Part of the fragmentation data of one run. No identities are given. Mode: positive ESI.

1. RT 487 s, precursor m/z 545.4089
545.409 100
293.211 5
481.288 4
172.094 4
417.773 4
299.195 4
505.341 4
373.238 4
385.111 4
177.206 3
330.015 3
139.995 3
186.115 3
483.140 3
204.175 3
178.118 3
253.212 3
255.981 3
144.072 3
270.248 3
376.207 3
221.035 3
444.738 3
481.261 3
372.175 3
184.898 3
191.140 3
204.133 3
240.080 3
269.232 3
459.821 3
134.096 3
373.868 3
247.770 3
343.229 3
352.799 3

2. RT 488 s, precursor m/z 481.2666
481.266 100
172.102 13
160.026 6
158.028 6
158.086 6
234.999 6
94.997 6
175.040 6
229.153 6
185.139 6
232.990 6
157.045 6
121.106 6
437.050 5
194.057 5
296.892 5
319.122 5
321.983 5
82.955 5
130.089 5
186.111 5
195.176 5
217.128 5
252.940 5
257.073 5
340.897 5
411.192 5
415.290 5
463.276 5
225.153 5
345.246 5
376.096 5
462.305 5
168.110 5
183.151 5
348.196 5

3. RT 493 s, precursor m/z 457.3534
457.354 100
177.116 6
361.363 6
175.954 6
311.305 6
452.696 6
414.273 5
197.041 5
205.162 5
455.299 5
455.462 5
454.269 5
99.044 5
252.172 4
168.143 4
250.184 4
391.226 4
158.080 4
172.091 4
261.185 4
273.923 4
415.131 4
184.895 4
417.305 4
258.909 4
261.133 4
284.234 4
134.062 3
235.061 3
398.228 3
245.986 3
375.318 3
240.135 3
418.305 3
426.816 3
328.169 3

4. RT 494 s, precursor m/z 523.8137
523.819 100
401.719 79
365.725 66
366.227 52
172.099 46
95.092 43
101.028 41
105.033 39
371.186 39
81.072 38
296.221 37
97.103 37
238.114 37
330.214 36
319.157 35
202.144 35
256.178 34
411.203 34
474.805 34
125.136 32
132.097 32
439.813 32
212.215 32
239.037 32
317.154 32
352.172 32
209.130 31
342.257 31
438.260 31
340.956 31
442.820 31
182.052 30
199.126 30
333.175 30
467.269 30
104.051 30

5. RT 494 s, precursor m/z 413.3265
413.326 100
181.104 14
330.771 14
85.103 13
188.132 13
109.068 12
329.102 12
128.075 12
130.053 11
138.113 11
123.081 11
158.084 11
186.123 11
345.135 11
84.085 11
131.052 10
217.122 9
239.027 9
307.058 9
150.094 9
283.139 9
180.952 9
411.156 9
411.471 9
221.139 8
257.197 8
340.123 8
273.111 8
289.219 8
353.965 8
260.145 8
395.883 8
205.849 8
301.120 8
340.270 8
251.044 8

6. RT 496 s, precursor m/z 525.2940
525.296 100
523.339 11
391.276 10
411.199 10
109.108 9
173.097 9
84.046 9
87.102 9
364.195 9
335.225 9
238.110 9
425.245 8
86.100 8
465.268 8
362.702 7
177.169 7
522.336 7
270.114 7
269.141 7
393.183 7
366.247 7
465.216 7
308.165 6
365.734 6
238.027 6
159.087 6
220.126 6
498.066 6
301.142 6
362.205 6
367.754 6
445.124 6
428.753 6
324.222 6
333.183 6
402.225 6

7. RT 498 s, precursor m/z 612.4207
612.422 100
505.344 9
447.293 8
331.263 6
389.255 6
117.093 6
107.971 5
311.124 5
332.157 5
554.155 5
234.178 5
397.127 5
581.393 5
319.258 4
387.238 4
319.214 4
340.208 4
189.164 4
276.060 4
308.223 4
400.242 4
490.579 4
420.175 4
568.344 4
136.077 4
461.204 4
256.035 4
285.869 4
298.165 4
442.281 4
208.186 4
331.212 4
505.382 4
281.840 4
295.251 4
550.441 4

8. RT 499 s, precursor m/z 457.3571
457.356 100
172.100 11
184.891 9
185.890 6
211.142 6
334.858 6
447.383 6
207.066 6
390.221 6
93.058 6
135.077 6
252.138 6
169.127 5
153.132 5
455.276 5
109.099 5
326.361 5
110.025 5
181.086 5
414.218 5
130.069 5
337.088 5
163.147 5
441.228 5
173.099 5
205.128 5
293.178 5
410.134 5
413.255 5
203.149 4
200.860 4
240.099 4
429.309 4
182.896 4
398.209 4
104.992 4

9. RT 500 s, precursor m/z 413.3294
413.329 100
102.058 6
411.474 5
186.103 4
410.469 4
210.025 4
278.101 4
213.096 4
123.085 4
344.246 4
306.032 4
121.102 3
254.121 3
45.913 3
95.087 3
199.031 3
411.258 3
173.008 3
247.160 3
48.074 3
118.972 3
190.130 3
191.165 3
107.086 3
191.105 3
364.116 3
90.974 3
128.954 3
153.053 3
271.213 3
283.270 3
133.088 3
133.106 3
155.037 3
251.060 3
165.159 3

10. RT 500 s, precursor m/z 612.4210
612.421 100
117.094 5
447.303 5
240.086 4
332.208 3
534.253 3
389.254 3
255.162 3
175.141 3
545.880 3
558.431 3
389.302 3
563.376 3
574.798 3
152.068 2
505.333 2
186.889 2
199.148 2
308.146 2
198.868 2
335.218 2
204.255 2
297.829 2
387.238 2
212.108 2
502.798 2
353.102 2
255.829 2
566.209 2
566.587 2
307.128 2
391.270 2
442.319 2
532.816 2
554.731 2
343.277 2

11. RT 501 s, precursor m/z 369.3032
369.303 100
216.143 12
303.215 9
307.271 9
123.083 8
240.151 8
158.014 7
132.083 7
188.105 7
83.948 7
156.973 7
203.177 6
95.098 6
338.257 6
163.000 6
344.014 6
86.078 6
185.099 6
254.975 6
269.044 6
184.887 6
367.333 6
187.024 5
185.892 5
120.083 5
264.146 5
153.940 5
298.035 5
237.228 5
325.331 5
179.069 5
141.839 5
176.010 5
191.187 5
211.079 4
367.295 4

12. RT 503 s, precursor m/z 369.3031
369.303 100
184.892 15
124.124 13
172.097 13
327.230 12
158.086 11
93.070 10
124.989 10
141.132 10
204.904 10
282.114 10
243.145 10
308.227 10
285.355 9
265.107 9
285.238 9
171.001 9
266.150 9
312.278 9
161.097 8
256.141 8
324.164 8
325.174 8
141.110 8
185.145 8
311.179 8
367.196 8
231.213 8
330.255 8
125.096 7
207.138 7
227.186 7
179.032 7
202.900 7
367.348 7
145.110 7

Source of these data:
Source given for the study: environmental samples
Mass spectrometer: maXis
Preparation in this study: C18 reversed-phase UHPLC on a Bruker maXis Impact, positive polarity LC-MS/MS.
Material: bacterial isolate
Setting: cave
Title: Cave Bacteria Metabolic Profiling
